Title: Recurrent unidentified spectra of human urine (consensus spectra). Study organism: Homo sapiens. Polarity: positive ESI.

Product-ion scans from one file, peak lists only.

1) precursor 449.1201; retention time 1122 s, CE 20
strong (>30%): 213.0550
medium (5-30%): 272.1647 273.1689 389.0869
weak (<5%): 273.0767

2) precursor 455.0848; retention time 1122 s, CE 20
strong (>30%): 235.0626 279.0525 279.1571 280.0605
medium (5-30%): 137.0595 151.0752 249.0419 251.0582 253.0728 261.1469 279.1217 313.0916
weak (<5%): 179.8342 181.7915 230.9153 297.0628 360.8778

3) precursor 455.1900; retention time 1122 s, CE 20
strong (>30%): 279.1574
medium (5-30%): 279.0532 297.0629 455.1857
weak (<5%): 178.2270

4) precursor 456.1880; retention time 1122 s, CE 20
strong (>30%): 280.0499 456.1876
medium (5-30%): 148.0423 236.0603 280.1602 317.2123
weak (<5%): 50.9013 70.8849 210.1997 228.8351 254.0711 279.1577 281.0761 299.1992 311.8641 322.0596 337.2971 340.1003 350.0813 351.1982 397.1235 400.3161 403.0868 438.1779 438.2298 439.8817 448.1687

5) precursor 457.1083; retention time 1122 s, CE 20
strong (>30%): 281.0763
medium (5-30%): 281.1731 361.0639 457.1057

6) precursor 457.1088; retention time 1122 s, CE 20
strong (>30%): 281.0763
weak (<5%): 429.0674

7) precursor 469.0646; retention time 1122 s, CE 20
strong (>30%): 335.0430
medium (5-30%): 74.9619 139.0752 227.1471 240.1674 249.0422 267.0528 275.1275 293.0324 293.1032 293.1365 293.1732 307.0480 325.0576 336.0501 353.0541 359.0434 371.4309 377.0536 411.3879 464.2430 469.0650

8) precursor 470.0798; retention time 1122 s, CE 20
strong (>30%): 367.1068 447.0634
medium (5-30%): 349.0959 365.0908 385.1175 408.0606 429.0528 465.0750
weak (<5%): 441.9955

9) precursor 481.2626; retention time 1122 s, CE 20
strong (>30%): 481.2630
weak (<5%): 136.8689 143.1171 178.2266 198.0262 213.8127 297.2664 305.1006 305.1732 346.9731 356.1346 372.0645 395.9277 419.2077 421.1186 429.0088 429.8518 434.8688 443.3378

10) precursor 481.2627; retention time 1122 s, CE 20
strong (>30%): 481.2621
medium (5-30%): 305.0466 305.0999 305.1358 305.1725 417.0969
weak (<5%): 117.8737 143.1593 156.1077 160.1227 180.1014 189.1102 192.8202 200.2401 227.0016 265.7375 283.0851 287.1641 301.0965 309.3054 323.0940 333.3940 335.1854 389.0132 399.0874 411.1190 421.9953 458.4246

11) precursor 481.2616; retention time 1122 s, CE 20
strong (>30%): 481.2616
weak (<5%): 305.1009 305.1365 305.1728 356.2435

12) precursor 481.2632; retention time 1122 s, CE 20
strong (>30%): 481.2628
weak (<5%): 73.1068 101.9908 170.9529 215.1381 305.0999 305.1746 328.0655 345.7371 346.6884 403.3253

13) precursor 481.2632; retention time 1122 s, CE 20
strong (>30%): 481.2625
medium (5-30%): 305.0996 305.1722
weak (<5%): 78.0737 87.1127 96.1059 166.0080 178.2289 239.0796 261.7217 298.8702 364.6581 392.8179 406.9968

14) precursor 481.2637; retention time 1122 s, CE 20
strong (>30%): 481.2630
medium (5-30%): 305.1001 305.1734
weak (<5%): 50.9301 113.8641 136.1494 234.8513 283.0862 305.0474 351.8887 368.7902 417.1001 451.8389 457.2478

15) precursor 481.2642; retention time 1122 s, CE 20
strong (>30%): 481.2631
medium (5-30%): 305.1013 305.1728
weak (<5%): 72.0266 100.1179 112.0989 157.1616 178.2240 245.8674 270.7807 305.0487 305.1360 320.3074 320.6625 330.1265 341.2654 398.2477 466.1085

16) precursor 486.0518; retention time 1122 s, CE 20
strong (>30%): 365.0685 383.0793
medium (5-30%): 190.0838 381.0641 401.0893 406.0950 445.0259 463.0363
weak (<5%): 85.0286 199.1255 310.1091 406.0691 439.8450

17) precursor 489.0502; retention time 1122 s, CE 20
strong (>30%): 368.0674 386.0779
medium (5-30%): 324.0771 404.0890 409.0925 447.0660 448.0250 466.0340
weak (<5%): 150.9230 197.2345 316.0754 392.2589

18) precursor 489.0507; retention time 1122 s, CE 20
strong (>30%): 368.0670 386.0777 447.0637
medium (5-30%): 324.0771 367.1064 409.0922 409.1292 429.0540 466.0343
weak (<5%): 82.0777 110.1193 119.8403 190.0707 287.8766 322.6562 349.0967 484.0461

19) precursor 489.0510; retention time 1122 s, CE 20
strong (>30%): 368.0674 386.0780
medium (5-30%): 324.0768 367.1085 409.1288 429.0540 447.0654 466.0330
weak (<5%): 162.9149 174.0182 409.0970 423.0342 435.0341

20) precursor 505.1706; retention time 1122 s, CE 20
strong (>30%): 445.1380
medium (5-30%): 64.9440 104.9221 144.9223 167.9015 197.0804 198.0846 227.0900 243.7411 287.1161 288.0759 293.1382 294.1415 337.8112 402.9129 421.7190 430.2768 444.3197 446.0968 463.1486 464.1094 490.7412 491.8775
weak (<5%): 87.0720 191.8016 318.2221 364.7245

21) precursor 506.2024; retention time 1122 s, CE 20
strong (>30%): 229.0860 330.1701
medium (5-30%): 312.0764 405.1171

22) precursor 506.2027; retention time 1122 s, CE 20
strong (>30%): 330.1700
medium (5-30%): 128.0703 178.2259 229.0860 312.0775 405.1177 506.2008
weak (<5%): 426.1024

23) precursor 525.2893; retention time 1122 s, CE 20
strong (>30%): 525.2900
medium (5-30%): 140.0107 160.9425 232.1386 249.1720 281.9943 319.2292 323.9407 349.1998 384.0675 405.0118 481.3116
weak (<5%): 58.0885 95.9303 167.2122 222.8591 239.1588 292.7148

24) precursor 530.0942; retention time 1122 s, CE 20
strong (>30%): 294.0299 312.0406
medium (5-30%): 313.0134 354.0617

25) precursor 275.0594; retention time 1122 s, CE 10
strong (>30%): 275.0593
weak (<5%): 232.9283 251.8990

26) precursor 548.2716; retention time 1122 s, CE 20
strong (>30%): 129.0659 345.1809 548.2708
medium (5-30%): 220.0966 244.0927 372.2379 420.2129
weak (<5%): 102.9796 125.0417 127.9846 169.0604 242.0348 243.2342 256.0301 295.1287 341.6681 367.1252 423.7907 427.7676 472.6821 481.2304

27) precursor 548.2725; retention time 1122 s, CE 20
strong (>30%): 129.0660 345.1809 548.2715
medium (5-30%): 220.0965 244.0926 295.1278 372.2372 420.2145 473.2394
weak (<5%): 97.9244 125.0697 135.8929 148.1599 211.8795 256.0933 274.7040 293.1870 305.1862 325.0823 325.9786 340.7822 358.1826 371.0928 421.2712 448.7296

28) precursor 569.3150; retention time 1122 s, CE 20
strong (>30%): 569.3150
weak (<5%): 72.9345 92.9292 123.0018 151.8882 200.2546 275.0605 294.8019 308.9515 522.6517

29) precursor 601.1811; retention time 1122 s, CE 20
strong (>30%): 425.1487
weak (<5%): 275.0600 293.0700

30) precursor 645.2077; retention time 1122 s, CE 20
strong (>30%): 469.1746
medium (5-30%): 233.0698
weak (<5%): 293.0705 573.1984

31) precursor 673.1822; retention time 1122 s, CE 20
strong (>30%): 283.0855 301.0965 447.0639 593.2273
medium (5-30%): 76.9501 122.1143 169.9138 205.2048 291.0973 367.1068 377.0874 429.0542 465.0754 476.3666 495.0837 578.4747 579.2609 649.9210 673.1851
weak (<5%): 126.0459 496.9254

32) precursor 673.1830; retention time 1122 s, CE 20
strong (>30%): 283.0850 301.0960 447.0628 593.2266
medium (5-30%): 178.2268 367.1066 429.0539 593.2814 601.5193 673.1792
weak (<5%): 75.9450 153.1525 185.0041 218.0392 266.8101 308.1870 367.3844 368.9326 376.1700 378.7187 431.4864 438.7238 444.6972 509.0282 628.5591 643.7099

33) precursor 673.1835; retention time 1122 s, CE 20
strong (>30%): 283.0855 301.0955 447.0632 593.2267
medium (5-30%): 214.7617 367.1061 429.0529 465.0731 673.1826
weak (<5%): 108.8615 119.8841 371.7567 488.0932 666.7899

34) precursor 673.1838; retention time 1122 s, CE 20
strong (>30%): 283.0854 301.0958 447.0627 593.2272
medium (5-30%): 349.0963 367.1075 429.0526 465.0741 673.1857
weak (<5%): 197.8345 209.8992 272.7802 506.7793 520.9899 602.3506 633.1396 642.6335

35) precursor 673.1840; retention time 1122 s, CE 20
strong (>30%): 283.0857 301.0964 447.0636 593.2277
medium (5-30%): 77.9286 174.8514 201.8994 218.9218 224.0800 232.8721 251.0859 322.6904 367.1070 429.0535 465.0734 497.2039 550.5634 559.1943 600.3905 673.1852

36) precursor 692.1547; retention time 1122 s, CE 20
strong (>30%): 302.0561
medium (5-30%): 301.0578
weak (<5%): 367.0693 368.0724

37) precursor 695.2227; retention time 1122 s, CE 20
strong (>30%): 283.0852 301.0961 519.1902
medium (5-30%): 81.9503 157.1069 197.2048 275.0590 293.0695 332.3403 367.3926 377.2752 391.0694 419.9175 451.0902 507.0430 507.1056 519.1475 543.9061
weak (<5%): 150.0939 544.9427 636.4114

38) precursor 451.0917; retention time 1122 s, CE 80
strong (>30%): 56.9649
medium (5-30%): 219.0693 231.0694 247.0643 265.0748

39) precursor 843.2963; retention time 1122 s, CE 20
strong (>30%): 445.1382
medium (5-30%): 178.2283 463.1510
weak (<5%): 445.1734

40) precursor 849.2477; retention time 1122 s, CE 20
strong (>30%): 275.0590 293.0698 497.1830
medium (5-30%): 178.2282 361.0611 437.1034 451.0919 451.1707

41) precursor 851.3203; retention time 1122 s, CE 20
strong (>30%): 445.1382
medium (5-30%): 427.1267 463.1487 499.2578
weak (<5%): 714.8928

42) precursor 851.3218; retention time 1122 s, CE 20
strong (>30%): 445.1376
medium (5-30%): 427.1265 463.1479 499.2573

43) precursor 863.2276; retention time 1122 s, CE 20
strong (>30%): 293.0701 511.1641
medium (5-30%): 259.0941 275.0593 391.0704 451.0920

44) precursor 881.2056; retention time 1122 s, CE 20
strong (>30%): 293.0319 311.0424 469.0633
medium (5-30%): 259.0940 294.0395 302.9981 435.1267 456.9854 529.1382 593.9202 741.5727 877.3533
weak (<5%): 138.8447 284.3147

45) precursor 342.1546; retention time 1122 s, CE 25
strong (>30%): 58.0635 73.0268 91.0528 101.0219 119.0842 148.1108 150.1266 166.1216
medium (5-30%): 61.0268 83.0113 85.0269 86.0950 87.0426 93.0684 107.0841 111.0063 115.0012 119.0326 129.0170 135.1156 157.0120 167.1057 201.1477 301.0942 319.0154 342.1548
weak (<5%): 211.1069 301.1393

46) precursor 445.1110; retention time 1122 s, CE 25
strong (>30%): 269.0789
medium (5-30%): 178.2278 199.0214 269.1060 287.1169 445.1109

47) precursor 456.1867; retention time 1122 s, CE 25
strong (>30%): 279.1568 280.1601 281.0760 383.0600
medium (5-30%): 114.0658 137.0597 145.1012 172.9875 184.0735 191.1069 209.9751 210.9725 219.1014 279.0510 280.0552 294.0487 295.0449 297.0071 298.0656 325.0545 354.0696 355.0656 367.0666 382.0649 410.0600 411.0554 428.0703 429.0648

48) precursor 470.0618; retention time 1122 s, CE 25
strong (>30%): 249.0321 294.0089 308.0460 336.0410
medium (5-30%): 220.0296 222.0452 250.0437 268.0517 294.0304 354.0517 360.0416 378.0529 410.0420
weak (<5%): 266.0358 326.0580 452.0517

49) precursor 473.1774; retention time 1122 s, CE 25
strong (>30%): 61.0398 219.1018 297.0408 315.0519
medium (5-30%): 191.1068 297.1671

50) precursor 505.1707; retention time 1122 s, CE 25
strong (>30%): 287.1164 445.1374
medium (5-30%): 178.2254 197.0807 198.0842 269.1060 288.0765 294.1414 305.1264 329.1261 385.1160 398.1664 427.1273 446.0974 463.1480 464.1116
weak (<5%): 186.7971 227.2846 228.8181 241.8744 252.7490 298.8105 336.0626 339.1086 364.0867 389.0655

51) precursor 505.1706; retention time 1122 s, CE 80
strong (>30%): 56.9649
medium (5-30%): 60.9958 84.9597 91.0540 115.0065 116.9857 125.8968 146.9951 149.8659 157.0169 159.0329 161.8918 171.0687 175.0278 175.0637 178.2263 183.0322 187.0638 189.0798 205.0746 207.0903 224.0470 243.2457 247.7667 367.0567 374.2602 377.3859 378.4330
